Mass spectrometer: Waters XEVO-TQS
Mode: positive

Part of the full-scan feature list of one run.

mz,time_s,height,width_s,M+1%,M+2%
305.060,85,6.0e7,190,-,-
458.609,89,1.3e8,82,-,-
361.577,89,1.3e8,218,-,-
304.356,92,1.3e8,215,-,-
359.593,92,1.3e8,221,-,-
304.548,92,6.8e7,215,-,-
514.485,95,1.3e8,364,-,-
304.484,95,1.1e8,215,-,-
362.281,95,6.1e7,215,-,-
362.153,98,6.5e7,215,-,-
362.409,98,5.5e7,212,-,-
331.559,101,1.3e8,221,-,-
333.863,101,7.8e7,215,-,-
361.769,101,6.5e7,212,-,-
334.247,104,8.3e7,215,-,-
334.119,111,9.0e7,215,-,-
334.183,111,8.7e7,215,-,-
334.055,111,8.7e7,215,-,-
757.961,127,6.9e7,63,-,-
757.641,127,6.9e7,47,-,-
757.449,127,6.0e7,47,-,-
758.985,127,5.1e7,44,-,-
759.177,127,4.5e7,51,-,-
359.593,133,1.3e8,221,-,-
361.513,146,1.3e8,221,-,-
304.100,146,1.3e8,218,-,-
333.543,149,1.3e8,221,-,-
458.289,149,1.3e8,221,-,-
457.969,149,1.3e8,221,-,-
304.164,149,1.3e8,218,-,-
304.228,149,1.3e8,215,-,-
514.037,149,1.3e8,373,-,-
514.165,149,1.3e8,377,-,-
514.229,149,1.3e8,377,-,-
304.036,149,1.3e8,215,-,-
514.293,152,1.3e8,373,-,-
514.357,152,1.3e8,373,-,-
304.228,165,1.3e8,215,-,-
304.036,174,1.3e8,215,-,-
139.863,174,4.3e7,47,-,-
139.927,174,4.0e7,47,-,-
140.119,174,3.7e7,47,-,-
139.671,177,3.7e7,47,-,-
139.991,180,4.1e7,44,-,-
140.055,180,3.8e7,47,-,-
139.735,180,3.8e7,44,-,-
359.593,183,1.3e8,221,-,-
139.799,183,3.6e7,44,-,-
333.543,193,1.3e8,221,-,-
304.164,196,1.3e8,218,-,-
304.228,196,1.3e8,215,-,-
304.100,196,1.3e8,218,-,-
757.897,196,7.4e7,28,-,-
757.385,196,6.1e7,32,-,-
758.281,196,6.1e7,28,-,-
758.473,196,6.0e7,32,-,-
757.321,196,5.6e7,32,-,-
832.207,196,5.1e7,32,-,-
759.305,196,5.1e7,32,-,-
759.497,196,4.8e7,32,-,-
759.433,196,4.7e7,32,-,-
832.591,196,4.6e7,32,-,-
832.975,196,4.3e7,32,-,-
833.807,196,4.0e7,28,-,-
458.353,199,1.3e8,221,-,-
514.165,199,1.3e8,377,-,-
683.715,199,8.0e7,28,-,-
683.907,199,8.0e7,28,-,-
683.843,199,8.0e7,28,-,-
683.651,199,8.0e7,28,-,-
757.769,199,7.7e7,32,-,-
757.705,199,7.3e7,28,-,-
757.833,199,7.2e7,32,-,-
684.035,199,7.1e7,28,-,-
758.025,199,6.8e7,32,-,-
757.513,199,6.8e7,32,-,-
757.577,199,6.7e7,32,-,-
758.089,199,6.4e7,32,-,-
683.395,199,6.3e7,28,-,-
684.227,199,6.2e7,28,-,-
758.153,199,5.7e7,32,-,-
758.409,199,5.7e7,32,-,-
758.793,199,5.5e7,32,-,-
758.217,199,5.5e7,32,-,-
758.345,199,5.4e7,32,-,-
758.601,199,5.4e7,32,-,-
758.857,199,5.3e7,28,-,-
758.921,199,5.2e7,32,-,-
759.241,199,5.2e7,32,-,-
759.753,199,5.2e7,32,-,-
759.049,199,5.0e7,32,-,-
759.625,199,4.7e7,28,-,-
685.059,199,4.5e7,28,-,-
685.699,199,4.5e7,28,-,-
685.379,199,4.4e7,28,-,-
759.369,199,4.3e7,32,-,-
685.955,199,4.1e7,28,-,-
609.917,199,4.1e7,25,-,-
609.661,199,4.0e7,32,-,-
609.725,199,3.9e7,28,-,-
